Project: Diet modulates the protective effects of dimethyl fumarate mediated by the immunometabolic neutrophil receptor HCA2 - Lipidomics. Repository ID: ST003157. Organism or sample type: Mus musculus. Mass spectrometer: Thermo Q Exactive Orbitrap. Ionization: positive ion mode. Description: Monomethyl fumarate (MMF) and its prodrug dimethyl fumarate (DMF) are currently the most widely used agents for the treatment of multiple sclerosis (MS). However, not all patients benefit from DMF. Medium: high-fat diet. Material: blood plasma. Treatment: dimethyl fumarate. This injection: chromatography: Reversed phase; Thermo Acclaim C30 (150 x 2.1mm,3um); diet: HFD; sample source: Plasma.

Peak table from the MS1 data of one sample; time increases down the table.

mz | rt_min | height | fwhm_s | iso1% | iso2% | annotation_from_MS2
1511.173 | 9.53 | 2.9e7 | 17 | 96 | 41 |
808.522 | 9.53 | 2.1e7 | 14 | 52 | - |
1560.182 | 9.53 | 2.0e7 | 14 | - | - |
716.522 | 9.53 | 1.4e7 | 14 | 44 | - | C39H75NO8P+
808.584 | 9.59 | 3.2e9 | 17 | 51 | 19 |
627.534 | 9.59 | 4.2e8 | 18 | 45 | 11 |
1616.160 | 9.59 | 2.3e8 | 14 | 100 | 61 |
904.590 | 9.59 | 1.9e8 | 18 | 56 | 16 |
1592.160 | 9.59 | 1.3e8 | 18 | 99 | 56 |
1695.139 | 9.59 | 7.1e7 | 14 | 104 | 57 |
887.563 | 9.59 | 6.5e7 | 18 | 53 | 18 |
1537.189 | 9.59 | 6.1e7 | 17 | 93 | 45 |
1640.166 | 9.59 | 3.9e7 | 14 | 91 | - |
1774.118 | 9.59 | 3.3e7 | 11 | 92 | 58 |
1791.145 | 9.59 | 3.0e7 | 11 | 108 | 62 |
1671.137 | 9.59 | 1.9e7 | 18 | 111 | 63 |
746.570 | 9.65 | 4.1e7 | 21 | 53 | 12 | C41H81NO8P+
818.603 | 9.65 | 3.1e7 | 17 | 52 | - |
1587.206 | 9.65 | 1.7e7 | 17 | 100 | 51 |
909.545 | 9.65 | 1.4e7 | 17 | 49 | 20 |
834.599 | 9.71 | 6.6e8 | 17 | 54 | 16 | PC 40:6, C48H84NO8P [M+H]+
766.574 | 9.71 | 1.7e8 | 17 | 49 | - | PC O-36:5, C44H80NO7P [M+H]+
1574.149 | 9.71 | 1.6e7 | 14 | 104 | 74 |
748.528 | 9.71 | 1.3e7 | 14 | 45 | - |
742.538 | 9.71 | 1.2e7 | 14 | 46 | - | C41H77NO8P+
1668.194 | 9.71 | 1.1e7 | 10 | 90 | 58 |
856.582 | 9.77 | 2.5e7 | 19 | 51 | - |
796.586 | 9.82 | 3.4e8 | 16 | 51 | 14 | C45H83NO8P+
807.638 | 9.87 | 2.4e8 | 20 | 50 | 13 |
829.619 | 9.87 | 3.1e7 | 16 | 53 | 14 | C47H87N2NaO6P+
818.567 | 9.87 | 2.8e7 | 16 | 50 | 16 | C45H82NO8P [M+Na]+
603.535 | 9.87 | 2.7e7 | 12 | 41 | 10 |
663.454 | 9.97 | 5.8e8 | 13 | 45 | 11 |
1342.928 | 9.97 | 2.1e8 | 13 | 93 | 45 |
607.391 | 9.97 | 9.3e7 | 13 | 43 | 9 |
680.480 | 9.97 | 8.6e7 | 13 | 48 | 12 |
685.435 | 9.97 | 6.8e7 | 13 | 44 | 11 |
766.539 | 9.97 | 3.8e7 | 13 | 49 | - | C43H77NO8P+
551.329 | 9.97 | 3.0e7 | 13 | 35 | - |
495.266 | 9.97 | 1.6e7 | 13 | 32 | - |
711.566 | 9.97 | 1.3e7 | 13 | 43 | - |
723.511 | 9.97 | 1.2e7 | 13 | - | - |
860.616 | 10.03 | 2.7e7 | 17 | 58 | - |
768.591 | 10.08 | 3.6e8 | 18 | 49 | 13 | C44H83NO7P+
742.575 | 10.08 | 5.0e7 | 18 | 50 | - | C42H80NO7P [M+H]+
790.572 | 10.08 | 3.7e7 | 18 | 52 | - |
794.606 | 10.15 | 3.4e8 | 17 | 51 | 12 | C46H84NO7P [M+H]+
772.586 | 10.15 | 2.9e8 | 17 | 49 | 13 | C43H82NO8P [M+H]+
810.601 | 10.20 | 4.0e8 | 19 | 52 | 15 | C46H84NO8P [M+H]+
832.583 | 10.20 | 4.8e7 | 14 | 51 | - | C46H84NNaO8P+
816.587 | 10.20 | 4.2e7 | 17 | 52 | - |
724.529 | 10.20 | 2.0e7 | 14 | 46 | - | C41H75NO7P+
799.604 | 10.20 | 1.5e7 | 19 | 29 | 7 |
856.581 | 10.31 | 1.0e8 | 18 | 57 | 17 |
1644.194 | 10.31 | 1.7e7 | 18 | 88 | 60 |
1628.198 | 10.31 | 1.1e7 | 14 | 88 | - |
834.601 | 10.36 | 1.6e9 | 14 | 53 | 18 | PC 40:6, C48H84NO8P [M+H]+
1668.193 | 10.36 | 6.0e7 | 14 | 106 | 64 |
1690.175 | 10.36 | 1.9e7 | 14 | - | - |
734.570 | 10.42 | 8.8e8 | 14 | 45 | 11 |
731.607 | 10.42 | 1.2e8 | 17 | 43 | 11 | SM 36:1;O2, C41H83N2O6P [M+H]+
744.590 | 10.42 | 1.0e8 | 17 | 46 | 11 |
1568.161 | 10.42 | 4.4e7 | 14 | 90 | - |
756.551 | 10.42 | 4.2e7 | 14 | 45 | - |
792.589 | 10.42 | 2.4e7 | 18 | 46 | - |
820.621 | 10.42 | 2.0e7 | 14 | 44 | - |
1468.130 | 10.42 | 1.7e7 | 14 | - | - |
1590.143 | 10.42 | 1.5e7 | 11 | 97 | 69 |
1494.146 | 10.49 | 6.6e7 | 19 | 86 | 43 |
1594.177 | 10.49 | 4.8e7 | 15 | 99 | - |
627.535 | 10.49 | 2.2e7 | 15 | 40 | 28 |
771.608 | 10.49 | 2.2e7 | 15 | - | - |
1516.127 | 10.49 | 1.3e7 | 15 | 105 | 66 |
760.528 | 10.55 | 2.1e7 | 17 | - | - |
658.540 | 10.55 | 1.1e7 | 11 | - | - |
760.585 | 10.61 | 4.2e9 | 21 | 47 | 13 | C42H82NO8P [M+H]+
1520.163 | 10.61 | 4.5e8 | 13 | 90 | 44 |
782.566 | 10.61 | 1.1e8 | 17 | 45 | - | C42H82NNaO8P+
1542.143 | 10.61 | 6.1e7 | 17 | 109 | 51 |
822.599 | 10.61 | 3.7e7 | 17 | 55 | 17 | C47H85NO8P+
1532.157 | 10.61 | 1.1e7 | 11 | - | - |
1546.176 | 10.67 | 5.6e7 | 14 | 94 | 44 |
786.600 | 10.71 | 6.4e8 | 14 | 51 | 14 | C44H85NO8P+
1570.177 | 10.71 | 2.4e8 | 11 | 97 | 54 |
1592.158 | 10.71 | 2.3e7 | 14 | 98 | - |
684.203 | 10.71 | 1.8e7 | 11 | 55 | 38 |
783.637 | 10.71 | 1.5e7 | 14 | 42 | - | C45H87N2O6P [M+H]+
836.614 | 10.78 | 1.0e8 | 22 | 51 | 16 |
1646.206 | 10.78 | 1.9e7 | 16 | 92 | - |
810.601 | 10.84 | 7.4e9 | 19 | 51 | 14 | C46H84NO8P [M+H]+
1620.194 | 10.84 | 9.6e8 | 16 | 103 | 56 |
2024.986 | 10.84 | 1.2e7 | 16 | 227 | - |
2451.767 | 10.89 | 1.4e7 | 16 | 155 | - |
832.580 | 10.94 | 1.1e8 | 23 | 53 | - |
1642.174 | 10.94 | 5.2e7 | 16 | 119 | 68 |
2048.475 | 10.94 | 2.6e7 | 8 | 41 | - |
1631.684 | 10.94 | 2.0e7 | 20 | 109 | - |
820.619 | 10.94 | 1.9e7 | 22 | 53 | - |
809.652 | 11.04 | 2.6e7 | 12 | - | - |
2405.776 | 11.04 | 2.2e7 | 12 | 48 | 20 |
1618.174 | 11.04 | 1.8e7 | 12 | 109 | - |
2405.275 | 11.04 | 1.6e7 | 12 | 68 | - |
2000.474 | 11.04 | 1.4e7 | 15 | 79 | 40 |
1999.971 | 11.04 | 1.3e7 | 20 | 116 | 61 |
1596.191 | 11.08 | 2.3e8 | 12 | 95 | 55 |
786.661 | 11.08 | 3.0e7 | 17 | 47 | 14 |
1546.178 | 11.08 | 1.3e7 | 20 | 91 | - |
2383.784 | 11.08 | 1.3e7 | 11 | 34 | - |
786.601 | 11.14 | 7.0e9 | 20 | 49 | 14 | C44H85NO8P+
1572.194 | 11.14 | 9.0e8 | 13 | 99 | 51 |
2357.790 | 11.14 | 1.6e7 | 13 | 211 | - |
2358.288 | 11.14 | 1.2e7 | 13 | 279 | - |
2379.768 | 11.19 | 1.8e7 | 17 | 143 | - |
1594.175 | 11.27 | 5.0e7 | 26 | 117 | - |
1594.675 | 11.27 | 1.8e7 | 19 | 71 | 19 |
768.555 | 11.32 | 8.3e7 | 16 | 47 | 12 |
1554.147 | 11.32 | 4.3e7 | 12 | 97 | 51 |
627.534 | 11.32 | 2.8e7 | 12 | 46 | - |
1201.381 | 11.37 | 1.1e7 | 24 | 130 | - |
808.582 | 11.43 | 1.3e8 | 33 | 51 | - |
876.570 | 11.48 | 1.7e7 | 17 | 53 | 13 |
832.582 | 11.48 | 1.7e7 | 17 | 52 | - | C46H84NO8P [M+Na]+
796.621 | 11.60 | 6.5e7 | 16 | 49 | 14 |
824.615 | 11.60 | 2.7e7 | 17 | 51 | - | C47H87NO8P+
718.575 | 11.60 | 1.4e7 | 19 | 45 | - | C40H80NO7P [M+H]+
1644.191 | 11.60 | 1.2e7 | 16 | 103 | - |
748.586 | 11.60 | 1.1e7 | 17 | 47 | - | C41H82NO8P [M+H]+
858.597 | 11.65 | 1.0e8 | 26 | 56 | 17 |
822.637 | 11.65 | 4.2e7 | 16 | 54 | - | C48H88NO7P [M+H]+
744.554 | 11.65 | 2.7e7 | 13 | 50 | 12 |
862.631 | 11.65 | 2.5e7 | 16 | 61 | 17 | C50H88NO8P [M+H]+
1622.209 | 11.65 | 2.2e7 | 16 | 95 | 86 |
603.534 | 11.65 | 1.2e7 | 13 | 46 | - |
836.617 | 11.70 | 2.0e9 | 16 | 53 | 16 |
1672.223 | 11.70 | 9.8e7 | 13 | 95 | 56 |
774.601 | 11.70 | 6.0e7 | 23 | 47 | 13 |
1694.206 | 11.70 | 2.7e7 | 16 | 121 | 65 |
744.590 | 11.70 | 1.5e7 | 19 | 44 | - |
812.617 | 11.75 | 7.8e8 | 19 | 51 | 14 | C46H87NO8P+
1648.224 | 11.75 | 6.2e7 | 16 | 99 | 55 |
1670.206 | 11.75 | 2.2e7 | 19 | 118 | - |
820.622 | 11.75 | 2.1e7 | 19 | 51 | - | PC O-40:6, C48H86NO7P [M+H]+
776.559 | 11.81 | 2.2e7 | 13 | 45 | 15 | C45H79NO7P+
834.599 | 11.86 | 4.8e7 | 29 | 52 | - | C46H86NNaO8P+
926.586 | 11.86 | 1.1e7 | 29 | 55 | 17 |
720.591 | 11.92 | 6.0e7 | 20 | 43 | 10 |
794.607 | 11.92 | 4.0e7 | 20 | 51 | - | C46H84NO7P [M+H]+
746.607 | 11.97 | 1.6e8 | 19 | 48 | 12 |
824.617 | 12.02 | 8.6e7 | 18 | 52 | 15 | C47H86NO8P [M+H]+
768.589 | 12.02 | 2.4e7 | 21 | 50 | - |
846.598 | 12.08 | 1.5e7 | 18 | 51 | - |
794.571 | 12.18 | 1.2e7 | 17 | 49 | - | C45H81NO8P+
665.512 | 12.31 | 2.6e7 | 15 | 47 | 12 |
822.638 | 12.31 | 1.1e7 | 18 | 56 | - |
796.622 | 12.37 | 1.2e8 | 19 | 51 | 15 |
818.604 | 12.37 | 1.9e7 | 19 | 53 | - |
838.632 | 12.43 | 2.5e8 | 16 | 53 | 16 |
800.617 | 12.43 | 1.4e8 | 19 | 52 | 14 | C45H86NO8P [M+H]+
860.613 | 12.43 | 4.3e7 | 16 | 54 | 16 |
1482.906 | 12.43 | 4.0e7 | 16 | 84 | 42 |
752.560 | 12.43 | 3.3e7 | 13 | 49 | 12 |
822.599 | 12.43 | 2.2e7 | 19 | 48 | - | C45H86NNaO8P+
1499.932 | 12.43 | 2.0e7 | 16 | 85 | 40 |
1504.886 | 12.43 | 1.9e7 | 16 | 84 | 40 |
758.223 | 12.53 | 8.6e7 | 12 | 72 | 59 |
785.654 | 12.63 | 3.5e7 | 17 | 51 | 14 | C45H90N2O6P+
1456.890 | 12.68 | 4.4e7 | 16 | 82 | 36 |
1478.871 | 12.68 | 2.0e7 | 14 | 84 | 39 |
1473.917 | 12.68 | 2.0e7 | 16 | 83 | 36 |
762.602 | 12.75 | 2.9e8 | 17 | 47 | 13 | C42H85NO8P+
784.583 | 12.75 | 4.7e7 | 13 | 47 | - |
759.639 | 12.75 | 3.7e7 | 17 | 48 | 11 | SM 38:1;O2, C43H87N2O6P [M+H]+
615.496 | 12.75 | 1.8e7 | 13 | 42 | 9 |
772.622 | 12.80 | 4.3e7 | 20 | 51 | 13 | C44H87NO7P+
641.512 | 12.80 | 1.7e7 | 14 | 40 | - |
810.598 | 12.85 | 1.5e8 | 22 | 51 | - | C44H86NNaO8P+
1429.120 | 12.85 | 1.6e7 | 13 | 87 | 44 |
636.556 | 12.85 | 1.3e7 | 13 | 41 | 9 | DG 36:3, C39H70O5 [M+NH4]+
601.519 | 12.85 | 1.2e7 | 13 | 40 | - |
754.575 | 12.85 | 1.2e7 | 13 | 50 | 12 |
788.617 | 12.91 | 1.3e9 | 19 | 49 | 13 | C44H86NO8P [M+H]+
1576.225 | 12.91 | 4.6e7 | 16 | 100 | 52 |
1598.207 | 12.91 | 3.3e7 | 16 | 94 | 44 |
850.631 | 12.91 | 1.5e7 | 19 | 51 | 16 | C49H88NO8P [M+H]+
811.667 | 12.97 | 2.7e8 | 19 | 53 | 15 | C47H92N2O6P+
833.650 | 12.97 | 4.6e7 | 22 | 53 | 15 | C47H91N2O6P [M+Na]+
1621.261 | 12.97 | 1.5e7 | 16 | 105 | 61 |
878.586 | 13.02 | 1.7e7 | 28 | 50 | 15 |
864.648 | 13.12 | 1.3e7 | 22 | 55 | 16 | C50H90NO8P [M+H]+
814.633 | 13.26 | 8.6e7 | 18 | 52 | 15 | C46H88NO8P [M+H]+
785.655 | 13.26 | 6.6e7 | 15 | 49 | 14 |
838.632 | 13.26 | 3.9e7 | 18 | 52 | 19 |
836.615 | 13.26 | 2.4e7 | 18 | 52 | - |
807.636 | 13.26 | 2.3e7 | 15 | 47 | 12 |
822.637 | 13.26 | 1.6e7 | 21 | 51 | - | C48H88NO7P [M+H]+
610.540 | 13.33 | 5.5e7 | 13 | 38 | 9 |
1198.093 | 13.33 | 1.5e7 | 13 | 72 | 33 |
570.548 | 13.33 | 1.1e7 | 13 | 40 | 8 |
799.671 | 13.83 | 3.8e7 | 15 | 52 | 14 | C46H92N2O6P+
1470.908 | 13.83 | 1.7e7 | 14 | 83 | 38 |
821.651 | 13.83 | 1.2e7 | 15 | 50 | 14 | C46H91N2O6P [M+Na]+
773.655 | 14.18 | 1.4e7 | 20 | 49 | 13 | C44H90N2O6P+
832.241 | 14.29 | 2.8e7 | 12 | 80 | 69 |
548.504 | 14.42 | 3.1e8 | 14 | 39 | 8 |
475.414 | 14.42 | 6.7e7 | 11 | 33 | 6 |
553.458 | 14.42 | 5.4e7 | 11 | 39 | 9 |
419.351 | 14.42 | 3.0e7 | 14 | 29 | 5 | C27H47O3+
799.669 | 14.52 | 3.1e7 | 17 | 49 | 14 | C46H92N2O6P+
617.511 | 14.56 | 1.6e7 | 11 | 42 | 10 | C37H70O5 [M+Na]+
643.527 | 14.65 | 2.5e7 | 11 | 42 | - |
780.589 | 14.75 | 1.4e7 | 12 | 51 | - | C45H83NO7P+
903.652 | 14.75 | 1.4e7 | 21 | 53 | 18 |
813.684 | 14.80 | 1.1e9 | 15 | 53 | 15 | SM 42:2;O2, C47H93N2O6P [M+H]+
835.664 | 14.80 | 2.0e8 | 17 | 54 | 15 | C47H93N2NaO6P+
1648.340 | 14.80 | 5.8e7 | 15 | 110 | 56 |
824.650 | 14.80 | 4.8e7 | 18 | 55 | 20 | PC O-40:4, C48H90NO7P [M+H]+
1626.359 | 14.80 | 3.1e7 | 11 | 94 | 58 |
1242.002 | 14.80 | 1.1e7 | 15 | 143 | - |
1484.917 | 14.85 | 4.4e7 | 15 | 83 | 39 |
1501.944 | 14.85 | 2.3e7 | 15 | 80 | 39 |
1506.898 | 14.85 | 1.4e7 | 15 | 76 | 38 |
772.273 | 14.96 | 1.3e7 | 12 | 78 | 59 |
790.631 | 15.00 | 8.0e7 | 15 | 50 | 13 | C44H89NO8P+
816.646 | 15.00 | 2.2e7 | 22 | 52 | 16 | PC 38:1, C46H90NO8P [M+H]+
812.613 | 15.00 | 1.5e7 | 19 | 47 | 17 |
787.669 | 15.05 | 3.8e8 | 16 | 51 | 14 |
809.650 | 15.11 | 9.6e7 | 16 | 50 | 12 |
800.652 | 15.11 | 1.8e7 | 18 | 50 | 14 | C46H90NO7P [M+H]+
782.606 | 15.11 | 1.3e7 | 16 | 55 | 14 |
832.663 | 15.22 | 2.9e7 | 14 | 52 | 16 |
792.671 | 15.22 | 1.2e7 | 12 | 52 | 15 |
806.648 | 15.42 | 3.5e7 | 12 | 52 | 15 |
766.656 | 15.42 | 1.3e7 | 12 | 55 | 13 | C46H89NO8 [M+H-H2O]+
813.685 | 15.49 | 7.0e7 | 17 | 53 | 25 | C47H93N2O6P [M+H]+
835.666 | 15.49 | 2.1e7 | 17 | 52 | 23 | C47H93N2NaO6P+
647.460 | 15.60 | 2.7e7 | 9 | 46 | 11 |
823.666 | 15.97 | 5.1e7 | 13 | 53 | 13 |
801.685 | 16.02 | 1.5e8 | 14 | 51 | 14 |
820.665 | 16.20 | 1.5e7 | 11 | 53 | 15 |
670.611 | 16.49 | 1.7e7 | 10 | 47 | 12 |
1652.371 | 16.71 | 1.5e7 | 13 | 110 | 59 |
815.699 | 16.75 | 4.4e8 | 13 | 52 | 15 | C47H96N2O6P+
837.679 | 16.75 | 1.3e8 | 13 | 52 | 14 |
905.667 | 16.75 | 1.6e7 | 15 | 57 | 17 |
834.678 | 16.91 | 2.6e7 | 12 | 54 | 15 |
794.686 | 16.91 | 1.2e7 | 12 | 54 | 15 | C48H93NO8 [M+H-H2O]+
672.626 | 17.95 | 3.5e7 | 11 | 47 | 11 |
632.634 | 17.95 | 1.8e7 | 8 | 48 | 11 |
817.609 | 18.39 | 4.8e7 | 11 | 59 | 17 |
812.654 | 18.39 | 2.8e7 | 11 | 59 | 18 |
795.628 | 18.39 | 2.2e7 | 11 | 62 | 19 |
895.678 | 18.55 | 1.7e7 | 10 | 62 | 21 |
890.723 | 18.59 | 1.9e7 | 10 | 64 | 22 |
942.753 | 18.87 | 4.9e7 | 11 | 67 | 24 |
947.707 | 18.87 | 3.2e7 | 13 | 67 | 23 |
992.768 | 18.87 | 1.9e7 | 9 | 71 | 27 | TG 62:14, C65H98O6 [M+NH4]+
866.721 | 18.87 | 1.6e7 | 15 | 60 | - | TG 52:7, C55H92O6 [M+NH4]+
997.723 | 18.87 | 1.3e7 | 9 | 70 | 26 | C65H98NaO6+
871.677 | 18.87 | 1.1e7 | 16 | 59 | - | C55H92NaO6+
816.706 | 18.94 | 1.4e7 | 14 | 56 | 16 |
897.692 | 18.97 | 1.7e7 | 16 | 61 | 20 |
918.753 | 19.13 | 3.7e8 | 13 | 67 | 22 |
968.768 | 19.13 | 1.6e8 | 10 | 69 | 25 |
923.707 | 19.13 | 1.3e8 | 16 | 67 | 21 |
973.723 | 19.13 | 5.3e7 | 10 | 67 | 24 |
1824.425 | 19.13 | 1.2e7 | 13 | 126 | 84 |
939.681 | 19.13 | 1.1e7 | 16 | 64 | 27 |
892.737 | 19.23 | 3.8e7 | 16 | 65 | - |
873.692 | 19.28 | 2.4e7 | 11 | 55 | 19 |
944.768 | 19.40 | 2.3e9 | 10 | 67 | 24 |
949.722 | 19.40 | 2.9e8 | 13 | 67 | 24 |
994.782 | 19.40 | 6.2e7 | 13 | 73 | - |
623.502 | 19.40 | 5.0e7 | 10 | 40 | 9 |
1876.455 | 19.40 | 4.6e7 | 10 | 134 | 87 |
1871.501 | 19.40 | 2.8e7 | 10 | 125 | 93 |
927.742 | 19.40 | 2.4e7 | 10 | 74 | 23 |
965.695 | 19.40 | 2.0e7 | 13 | 58 | 31 |
1827.443 | 19.49 | 1.4e7 | 14 | - | - |
894.753 | 19.54 | 3.3e8 | 16 | 63 | 21 |
868.737 | 19.54 | 1.1e8 | 16 | 59 | - |
899.708 | 19.54 | 9.6e7 | 10 | 61 | 20 |
873.692 | 19.54 | 2.8e7 | 13 | 55 | - |
842.721 | 19.54 | 2.6e7 | 29 | 58 | - | TG 50:5, C53H92O6 [M+NH4]+
932.767 | 19.62 | 1.2e7 | 13 | 68 | - | TG 57:9, C60H98O6 [M+NH4]+
920.769 | 19.66 | 1.3e9 | 15 | 66 | 22 | TG 56:8, C59H98O6 [M+NH4]+
970.783 | 19.66 | 7.3e8 | 10 | 69 | 25 | C63H104NO6+
925.723 | 19.66 | 1.8e8 | 18 | 65 | 23 |
975.738 | 19.66 | 9.1e7 | 13 | 68 | 27 |
818.721 | 19.66 | 6.2e7 | 13 | 54 | 16 |
1828.455 | 19.66 | 2.0e7 | 18 | 141 | - |
1879.476 | 19.66 | 2.0e7 | 10 | 74 | 31 |
903.742 | 19.66 | 1.9e7 | 13 | 66 | 22 |
792.705 | 19.66 | 1.6e7 | 13 | 51 | 18 |
1823.501 | 19.66 | 1.1e7 | 13 | 138 | - |
844.737 | 19.75 | 2.2e8 | 14 | 58 | 18 | TG 50:4, C53H94O6 [M+NH4]+
849.692 | 19.75 | 4.3e7 | 14 | 54 | 17 | C53H94NaO6+
1778.439 | 19.75 | 1.3e7 | 14 | 128 | - |
547.471 | 19.75 | 1.2e7 | 17 | 44 | - |
870.753 | 19.80 | 6.0e8 | 25 | 60 | - | TG 52:5, C55H96O6 [M+NH4]+
875.708 | 19.80 | 1.1e8 | 11 | 62 | 19 |
573.486 | 19.80 | 3.4e7 | 14 | 42 | - |
1728.424 | 19.80 | 1.3e7 | 11 | 101 | - |
599.502 | 19.85 | 8.2e7 | 14 | 39 | - |
901.723 | 19.89 | 1.5e8 | 14 | - | - |
996.799 | 19.89 | 7.5e7 | 11 | 70 | - | C65H106NO6+
908.767 | 19.89 | 1.8e7 | 17 | 60 | - | TG 55:7, C58H98O6 [M+NH4]+
882.752 | 19.89 | 1.4e7 | 17 | 61 | - | TG 53:6, C56H96O6 [M+NH4]+
1830.467 | 19.94 | 1.8e7 | 35 | 126 | - |
1022.815 | 19.94 | 1.1e7 | 11 | 70 | 31 | C67H108NO6+
946.784 | 19.99 | 1.7e9 | 11 | 68 | - |
951.738 | 19.99 | 1.5e8 | 16 | 69 | 25 |
625.518 | 19.99 | 3.5e7 | 22 | 45 | 11 | C41H69O4+
1804.456 | 19.99 | 1.6e7 | 19 | 141 | - |
1880.488 | 19.99 | 1.6e7 | 11 | 136 | 84 |
1799.503 | 19.99 | 1.5e7 | 11 | 104 | - |
1825.518 | 19.99 | 1.1e7 | 14 | 130 | - |
1875.536 | 19.99 | 1.1e7 | 11 | 125 | 93 |
853.727 | 20.03 | 1.3e7 | 28 | - | - |
597.486 | 20.03 | 1.3e7 | 16 | 46 | - |
858.753 | 20.08 | 3.9e7 | 13 | 63 | 20 | TG 51:4, C54H96O6 [M+NH4]+
998.815 | 20.12 | 7.4e7 | 13 | 73 | - |
884.769 | 20.12 | 3.0e7 | 16 | 59 | - |
934.784 | 20.12 | 1.1e7 | 21 | 73 | - | TG 57:8, C60H100O6 [M+NH4]+
927.739 | 20.17 | 1.7e8 | 13 | 64 | 24 |
977.755 | 20.17 | 3.6e7 | 13 | 68 | 23 |
1827.534 | 20.17 | 3.0e7 | 13 | 116 | 87 |
1832.488 | 20.17 | 2.8e7 | 13 | 127 | 79 |
922.708 | 20.17 | 1.7e7 | 10 | - | - |
922.785 | 20.21 | 2.5e9 | 10 | 66 | - |
896.770 | 20.21 | 1.9e9 | 10 | 61 | - |
972.800 | 20.21 | 4.9e8 | 13 | 70 | 26 | TG 60:10, C63H102O6 [M+NH4]+
902.727 | 20.21 | 9.6e7 | 13 | - | - |
1806.472 | 20.21 | 4.3e7 | 13 | 117 | 80 |
1801.520 | 20.21 | 4.3e7 | 10 | 132 | 89 |
623.502 | 20.21 | 3.8e7 | 10 | 46 | - |
880.746 | 20.21 | 2.3e7 | 10 | - | - |
906.760 | 20.21 | 2.1e7 | 13 | - | - |
1775.504 | 20.21 | 2.1e7 | 13 | 126 | 96 |
1780.455 | 20.21 | 2.1e7 | 11 | 120 | 102 |
794.722 | 20.21 | 1.5e7 | 13 | 59 | - |
820.738 | 20.25 | 1.0e8 | 13 | 61 | 17 |
547.471 | 20.25 | 1.9e7 | 13 | 45 | - |
1730.437 | 20.25 | 1.7e7 | 8 | 116 | - |
1024.830 | 20.25 | 1.3e7 | 13 | 70 | - |
825.694 | 20.25 | 1.1e7 | 13 | 61 | - |
846.754 | 20.29 | 8.9e8 | 10 | 60 | 19 | TG 50:3, C53H96O6 [M+NH4]+
851.709 | 20.29 | 7.7e7 | 10 | 59 | 18 |
573.487 | 20.29 | 6.3e7 | 10 | 42 | - |
549.487 | 20.29 | 3.8e7 | 10 | 39 | 10 | C35H65O4+
1701.489 | 20.29 | 2.5e7 | 13 | 100 | 72 |
1751.506 | 20.29 | 2.2e7 | 10 | 135 | - |
1706.443 | 20.29 | 2.1e7 | 13 | 137 | 86 |
1680.428 | 20.29 | 1.2e7 | 8 | - | - |
601.518 | 20.34 | 1.5e8 | 18 | 37 | 10 |
872.770 | 20.38 | 3.8e9 | 13 | 62 | 19 |
898.785 | 20.38 | 2.3e9 | 13 | 64 | - | C57H104NO6+
948.800 | 20.38 | 5.0e8 | 15 | 68 | - |
575.503 | 20.38 | 2.5e8 | 13 | 43 | 9 | C37H67O4+
877.724 | 20.38 | 2.0e8 | 18 | 62 | 20 |
599.503 | 20.38 | 1.9e8 | 13 | 42 | - |
1727.505 | 20.38 | 1.0e8 | 10 | 115 | 71 |
1753.520 | 20.38 | 8.5e7 | 10 | 118 | 78 |
855.744 | 20.38 | 7.8e7 | 13 | 62 | 20 |
1732.458 | 20.38 | 5.4e7 | 15 | 123 | 82 |
1758.473 | 20.38 | 4.7e7 | 15 | 123 | 73 |
1804.538 | 20.38 | 2.6e7 | 13 | - | - |
882.761 | 20.38 | 2.5e7 | 13 | - | - |
954.758 | 20.38 | 1.7e7 | 23 | - | - |
1830.556 | 20.38 | 1.2e7 | 13 | - | - |
975.819 | 20.42 | 8.4e7 | 18 | - | - |
1809.490 | 20.42 | 1.5e7 | 26 | - | - |
910.784 | 20.47 | 2.7e7 | 21 | 61 | - | C58H104NO6+
1000.831 | 20.51 | 6.2e7 | 13 | 71 | 26 |
865.726 | 20.51 | 1.3e7 | 10 | 47 | - |
936.799 | 20.51 | 1.2e7 | 21 | 61 | - | C60H106NO6+
860.770 | 20.56 | 8.9e7 | 10 | 62 | 19 | TG 51:3, C54H98O6 [M+NH4]+
955.770 | 20.56 | 2.7e7 | 18 | 68 | - |
1836.519 | 20.56 | 2.2e7 | 10 | 110 | 79 |
651.534 | 20.56 | 1.1e7 | 18 | 55 | - |
924.801 | 20.60 | 1.6e9 | 16 | 67 | - |
929.755 | 20.60 | 1.5e8 | 13 | 64 | - |
903.739 | 20.60 | 1.4e8 | 26 | 63 | - |
886.785 | 20.60 | 7.4e7 | 13 | 57 | 20 | TG 53:4, C56H100O6 [M+NH4]+
1805.551 | 20.60 | 3.6e7 | 11 | 127 | 82 |
1810.504 | 20.60 | 3.4e7 | 13 | 121 | 81 |
625.518 | 20.60 | 3.4e7 | 14 | 53 | - | C41H70O5 [M+H-H2O]+
1785.493 | 20.60 | 3.2e7 | 21 | 63 | - |
1831.567 | 20.60 | 2.0e7 | 11 | 129 | 84 |
908.777 | 20.60 | 1.6e7 | 18 | 35 | - |
950.815 | 20.64 | 3.1e8 | 24 | 66 | - |
834.753 | 20.64 | 1.2e8 | 11 | 57 | 15 | TG 49:2, C52H96O6 [M+NH4]+
976.830 | 20.64 | 7.6e7 | 24 | 65 | - |
1741.517 | 20.64 | 2.1e7 | 11 | - | - |
829.798 | 20.69 | 1.4e9 | 11 | 56 | 17 |
570.547 | 20.69 | 2.5e8 | 11 | 40 | - |
822.755 | 20.69 | 8.5e7 | 11 | 61 | 18 | TG 48:1, C51H96O6 [M+NH4]+
523.472 | 20.69 | 7.1e7 | 11 | 35 | - | C33H64O5 [M+H-H2O]+
549.487 | 20.69 | 4.3e7 | 11 | 37 | - | C35H65O4+
1713.570 | 20.69 | 3.3e7 | 11 | 62 | - |
853.725 | 20.69 | 3.2e7 | 24 | 58 | - | C53H98O6 [M+Na]+
